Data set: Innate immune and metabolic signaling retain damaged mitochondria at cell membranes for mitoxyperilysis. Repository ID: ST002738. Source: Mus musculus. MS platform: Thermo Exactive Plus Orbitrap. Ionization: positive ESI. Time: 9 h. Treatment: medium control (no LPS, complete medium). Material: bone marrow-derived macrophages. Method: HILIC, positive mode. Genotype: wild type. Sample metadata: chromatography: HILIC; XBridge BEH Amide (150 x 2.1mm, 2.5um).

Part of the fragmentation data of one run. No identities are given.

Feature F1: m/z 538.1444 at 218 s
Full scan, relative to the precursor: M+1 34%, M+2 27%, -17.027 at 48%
major (over 25%)	299.0610 225.0426 223.0634 167.0553 301.0577
minor (up to 25%)	91.0573 73.0468 149.0448 300.0612 344.9756 346.9725 281.0501 239.0945 169.0522 359.0276 361.0249 227.0219

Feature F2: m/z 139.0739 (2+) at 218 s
major (over 25%)	97.0760 111.0916 98.0964 98.0474
minor (up to 25%)	70.0651 96.0807 68.9971 124.0994 139.0746 122.0964 57.0212 110.0838 111.0076 81.0698 58.0290 56.0497 84.0808 94.0650

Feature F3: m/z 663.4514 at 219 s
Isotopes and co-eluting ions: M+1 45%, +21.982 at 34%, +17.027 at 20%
major (over 25%)	495.2654 439.2025 383.1399
minor (up to 25%)	57.0702 551.3285 327.0770

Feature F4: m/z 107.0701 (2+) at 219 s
major (over 25%)	66.0340
minor (up to 25%)	89.0597 91.6222

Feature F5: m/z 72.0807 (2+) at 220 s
major (over 25%)	72.0808
minor (up to 25%)	55.0546 55.0420 57.0576 54.0342

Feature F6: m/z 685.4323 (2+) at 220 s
major (over 25%)	685.4334
minor (up to 25%)	91.0573 359.0278 360.0281 73.0468 167.0554 225.0427 239.0946 285.0092 299.0613 286.0090 300.0616 149.0448 240.0950 226.0423 92.0569 355.0691 92.0607

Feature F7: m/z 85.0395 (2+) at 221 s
major (over 25%)	85.0396
minor (up to 25%)	68.0496

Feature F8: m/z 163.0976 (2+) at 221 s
major (over 25%)	54.0342 81.0447 122.0712 163.0978
minor (up to 25%)	107.0491 57.0701 89.0597 135.0803 136.0871 55.0546 82.0525

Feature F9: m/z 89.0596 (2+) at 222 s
major (over 25%)	89.0597
minor (up to 25%)	72.0444 58.0289 71.0685 94.0358 93.7751 52.4571 108.7974 75.4375 93.7720 64.5548 50.9478

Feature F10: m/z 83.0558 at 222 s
major (over 25%)	56.0498 55.0546
minor (up to 25%)	56.0135

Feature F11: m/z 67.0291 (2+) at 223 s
major (over 25%)	67.0292
minor (up to 25%)	67.0543

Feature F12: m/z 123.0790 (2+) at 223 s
major (over 25%)	82.0526
minor (up to 25%)	123.0791

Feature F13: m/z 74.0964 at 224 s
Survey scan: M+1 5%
major (over 25%)	74.0964
minor (up to 25%)	74.0601

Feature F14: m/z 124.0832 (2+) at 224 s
major (over 25%)	124.0870
minor (up to 25%)	83.0604 83.0240 83.0561 82.0525

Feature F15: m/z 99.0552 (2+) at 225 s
major (over 25%)	99.0553 58.0290 57.0450
minor (up to 25%)	72.0445 82.0481 82.0651 56.0498 82.0418 91.6219 81.0700 58.0654 55.0375 71.0604 79.0542 58.0527

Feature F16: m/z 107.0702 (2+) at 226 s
major (over 25%)	66.0340
minor (up to 25%)	89.0597

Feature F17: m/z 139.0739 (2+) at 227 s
major (over 25%)	98.0475 97.0760 98.0964 111.0917
minor (up to 25%)	139.0745 57.0212 68.9972 70.0652 58.0290 96.0808 111.0078 81.0699 110.0838 122.0965 121.1011 122.0713 56.0497 124.0996

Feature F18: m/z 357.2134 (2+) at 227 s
major (over 25%)	216.1229 143.0941 123.1168 202.1074 159.0652
minor (up to 25%)	250.1540 81.0699 115.0390 184.1333 99.0440 416.2274 84.0808 324.2162 176.0918 156.1018 143.5959 102.0913 140.1434

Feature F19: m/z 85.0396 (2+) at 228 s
major (over 25%)	85.0396
minor (up to 25%)	67.0544 68.0495

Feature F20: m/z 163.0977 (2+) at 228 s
major (over 25%)	54.0342 81.0447 122.0713 163.0978
minor (up to 25%)	57.0702 89.0597 107.0492 140.0819

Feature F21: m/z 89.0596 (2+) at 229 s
major (over 25%)	89.0597
minor (up to 25%)	71.0685 72.0444 86.4447 105.2993 52.0667 59.9376 54.9601

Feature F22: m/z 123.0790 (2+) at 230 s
major (over 25%)	82.0525
minor (up to 25%)	123.0794

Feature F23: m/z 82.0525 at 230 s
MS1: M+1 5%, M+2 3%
major (over 25%)	82.0525 55.0375
minor (up to 25%)	54.0342 57.9999

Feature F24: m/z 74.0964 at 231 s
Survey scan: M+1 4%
major (over 25%)	74.0964
minor (up to 25%)	74.0601

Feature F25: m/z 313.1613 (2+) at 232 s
major (over 25%)	313.1616
minor (up to 25%)	159.0652 253.1407 155.0314 272.2661 181.0471 60.0447 57.0702 99.0440 71.0856 69.0699 103.0752

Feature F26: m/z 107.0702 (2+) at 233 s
major (over 25%)	66.0340 89.0597
minor (up to 25%)	91.0542 79.0543 91.6216

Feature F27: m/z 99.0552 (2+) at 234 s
major (over 25%)	99.0553 58.0290
minor (up to 25%)	57.0450 72.0444 82.0480 82.0651 56.0498 55.0182 58.0654 58.0528 81.0698 71.0604 71.0492 57.0576 82.0418 55.0375 79.0543 54.0341

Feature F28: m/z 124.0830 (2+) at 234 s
major (over 25%)	124.0869
minor (up to 25%)	83.0603 83.0239 83.0560 82.0525

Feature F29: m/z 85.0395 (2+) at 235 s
major (over 25%)	85.0396
minor (up to 25%)	68.0496 67.0544

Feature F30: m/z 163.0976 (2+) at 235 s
major (over 25%)	54.0342 81.0447 122.0713 163.0979
minor (up to 25%)	57.0702 89.0597 107.0492 140.0819 136.0869 82.0525

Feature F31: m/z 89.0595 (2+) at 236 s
major (over 25%)	89.0597
minor (up to 25%)	72.0445 71.0685 107.0702 71.4349 80.4967 64.1748

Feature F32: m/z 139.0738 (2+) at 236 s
major (over 25%)	98.0475 97.0760 111.0917 98.0964
minor (up to 25%)	139.0746 57.0212 121.1012 97.0649 68.9972 58.0290 70.0652 93.0699 96.0807 111.0076 95.0855 122.0964 124.0993 69.0700

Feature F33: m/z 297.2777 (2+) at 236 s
major (over 25%)	69.0700 83.0855 97.1012 95.0855 57.0702 135.1168 121.1012 81.0699 71.0856 149.1325 107.0855 109.1012 111.1168 93.0699 67.0543 247.2417 55.0545 85.1012

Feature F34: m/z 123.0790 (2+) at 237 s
major (over 25%)	82.0526
minor (up to 25%)	123.0795

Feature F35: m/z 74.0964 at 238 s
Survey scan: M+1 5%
major (over 25%)	74.0964
minor (up to 25%)	74.0600

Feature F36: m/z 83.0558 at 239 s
major (over 25%)	56.0498 55.0546
minor (up to 25%)	56.0134

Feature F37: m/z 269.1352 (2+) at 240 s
major (over 25%)	269.1355
minor (up to 25%)	197.1149 139.0026 69.0700 83.0855 57.0702 59.0494 97.1012 121.1012 135.1168 81.0699 95.0856 123.1168 157.0132 71.0856 149.1325 219.2105 107.0854

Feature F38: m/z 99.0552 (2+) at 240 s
major (over 25%)	99.0553 58.0290 57.0450
minor (up to 25%)	72.0444 82.0481 56.0498 82.0651 58.0654 81.0699 58.0528 71.0491 79.0542 54.0341 71.0604 82.0417 55.0374

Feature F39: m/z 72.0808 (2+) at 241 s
major (over 25%)	72.0808
minor (up to 25%)	55.0546 55.0420 57.0576 54.0342 56.0498

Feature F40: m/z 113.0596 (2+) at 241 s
major (over 25%)	55.0182 96.0807 70.0652
minor (up to 25%)	113.0597

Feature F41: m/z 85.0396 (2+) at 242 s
major (over 25%)	85.0396
minor (up to 25%)	67.0543

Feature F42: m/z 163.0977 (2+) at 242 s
major (over 25%)	54.0342 81.0447 122.0712 163.0978 107.0491
minor (up to 25%)	135.0804 57.0702 89.0597 105.0335 55.0546 123.0790

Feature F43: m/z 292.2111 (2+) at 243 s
major (over 25%)	113.0597 59.0494
minor (up to 25%)	55.0182 57.0338 135.0806

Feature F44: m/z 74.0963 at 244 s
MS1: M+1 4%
major (over 25%)	74.0964
minor (up to 25%)	74.0600

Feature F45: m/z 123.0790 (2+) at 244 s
major (over 25%)	82.0525
minor (up to 25%)	123.0795

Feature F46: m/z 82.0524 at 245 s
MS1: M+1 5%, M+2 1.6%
major (over 25%)	82.0526 55.0376 54.0341
minor (up to 25%)	71.0944 62.9385

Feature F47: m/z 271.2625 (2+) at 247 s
major (over 25%)	57.0702 103.0753 71.0856 69.0700 271.2627 83.0855 117.0910 85.1012
minor (up to 25%)	55.0546 97.1012 171.0627 95.0855 73.0648 81.0699 89.0597 97.0648 131.1067 111.0805

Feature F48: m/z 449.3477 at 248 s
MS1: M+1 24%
major (over 25%)	74.0964

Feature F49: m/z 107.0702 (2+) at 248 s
major (over 25%)	66.0340
minor (up to 25%)	89.0597 91.0543 79.0543 105.0698

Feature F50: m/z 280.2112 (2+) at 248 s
major (over 25%)	87.0441 59.0494 101.0598 88.0475 60.0528
minor (up to 25%)	57.0338 102.0631

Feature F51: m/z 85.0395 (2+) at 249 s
major (over 25%)	85.0396
minor (up to 25%)	68.0496 67.0544

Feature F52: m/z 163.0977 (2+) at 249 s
major (over 25%)	54.0342 81.0447 122.0713 163.0978
minor (up to 25%)	57.0702 89.0597 55.0545 107.0491 82.0525 140.0820 136.0870 135.0804

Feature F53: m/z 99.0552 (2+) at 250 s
major (over 25%)	99.0552 58.0290
minor (up to 25%)	57.0450 72.0444 82.0480 56.0498 81.0698 82.0651 71.0492 58.0654 58.0528 71.0604 79.0542

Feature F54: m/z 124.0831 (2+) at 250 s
major (over 25%)	124.0870
minor (up to 25%)	83.0603 83.0560 82.0526 83.0240

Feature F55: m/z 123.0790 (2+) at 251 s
major (over 25%)	82.0525
minor (up to 25%)	123.0804 81.0699

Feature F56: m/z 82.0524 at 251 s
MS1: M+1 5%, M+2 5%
major (over 25%)	82.0525 55.0375 54.0342
minor (up to 25%)	76.9980

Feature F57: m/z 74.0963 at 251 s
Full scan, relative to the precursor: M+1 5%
major (over 25%)	74.0964
minor (up to 25%)	56.0498

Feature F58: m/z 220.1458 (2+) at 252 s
major (over 25%)	120.0575 220.1461 80.0261
minor (up to 25%)	123.1168 85.0648 164.0837

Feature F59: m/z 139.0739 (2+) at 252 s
major (over 25%)	98.0474 97.0760 98.0964 111.0916 121.1012 139.0751 97.0648
minor (up to 25%)	57.0212 93.0699 70.0652 68.9972 96.0808 122.0964 95.0855 81.0699 58.0290 111.0077 55.0546

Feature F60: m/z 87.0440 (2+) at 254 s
major (over 25%)	87.0440
minor (up to 25%)	59.0494 70.0652 69.0699

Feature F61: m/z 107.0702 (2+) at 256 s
major (over 25%)	66.0340
minor (up to 25%)	89.0597 91.0543 79.0543 119.0604 105.0699 80.0494

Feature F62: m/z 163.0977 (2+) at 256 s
major (over 25%)	54.0342 81.0447 122.0713 57.0702 163.0977 89.0597
minor (up to 25%)	107.0491 55.0545 135.0804 107.0855 121.1012 101.0960

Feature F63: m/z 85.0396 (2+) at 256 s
major (over 25%)	85.0396
minor (up to 25%)	67.0543 68.0495

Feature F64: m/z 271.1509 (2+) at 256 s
major (over 25%)	271.1511
minor (up to 25%)	57.0702 103.0753 71.0855 69.0699 83.0854 117.0909 85.1011 97.1011 55.0545 81.0698 95.0855 73.0648 89.0596 59.0494 97.0648 71.0491 121.1012

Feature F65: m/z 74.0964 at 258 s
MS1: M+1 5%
major (over 25%)	74.0964
minor (up to 25%)	56.0498

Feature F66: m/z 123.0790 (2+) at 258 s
major (over 25%)	82.0525
minor (up to 25%)	123.0802

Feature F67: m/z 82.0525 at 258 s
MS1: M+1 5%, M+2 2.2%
major (over 25%)	55.0375 82.0526 70.7982 79.1936 68.6046 59.8283 76.0102 64.3584 70.7632 77.8305 52.8316 68.8147 51.2039

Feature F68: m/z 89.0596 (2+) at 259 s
major (over 25%)	89.0597
minor (up to 25%)	72.0444 106.2556 65.1274 78.9267 80.5167 65.6988 86.4157 97.0065 55.1486 59.7887 69.6683 54.9483 66.1345 58.0291 58.5145 56.7748 58.1027

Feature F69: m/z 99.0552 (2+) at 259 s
major (over 25%)	99.0553 58.0290 57.0450
minor (up to 25%)	72.0444 82.0480 81.0699 56.0498 82.0651 71.0492 79.0542 58.0654 58.0528 71.0604 69.0700

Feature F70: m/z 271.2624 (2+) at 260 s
major (over 25%)	57.0702 103.0753 71.0856 271.2628 69.0699 83.0855 85.1011 117.0910
minor (up to 25%)	55.0545 97.1012 81.0699 95.0855 89.0596 73.0648 97.0648 93.0699 135.1168 59.0494

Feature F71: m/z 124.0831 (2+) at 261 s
major (over 25%)	124.0870
minor (up to 25%)	83.0603 83.0560 83.0240 82.0525 73.8083

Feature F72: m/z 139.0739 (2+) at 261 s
major (over 25%)	98.0474 97.0760 139.0751 121.1012 111.0917 98.0964 97.0648
minor (up to 25%)	57.0212 93.0699 95.0855 70.0652 68.9972 96.0807 58.0290 69.0700 81.0699 111.0077 111.0805

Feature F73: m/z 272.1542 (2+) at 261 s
major (over 25%)	272.1545
minor (up to 25%)	57.0701 103.0753 71.0855 69.0699 58.0735 83.0854 117.0909 55.0545 85.1011 58.0654 104.0786 72.0889 95.0855 70.0733 111.0440 84.0888 98.1046

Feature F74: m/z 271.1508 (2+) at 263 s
major (over 25%)	271.1512
minor (up to 25%)	57.0702 103.0753 71.0856 69.0700 83.0855 117.0910 85.1012 97.1012 55.0546 81.0699 95.0855 73.0648 89.0596 121.1011 97.0649 135.1169 131.1066
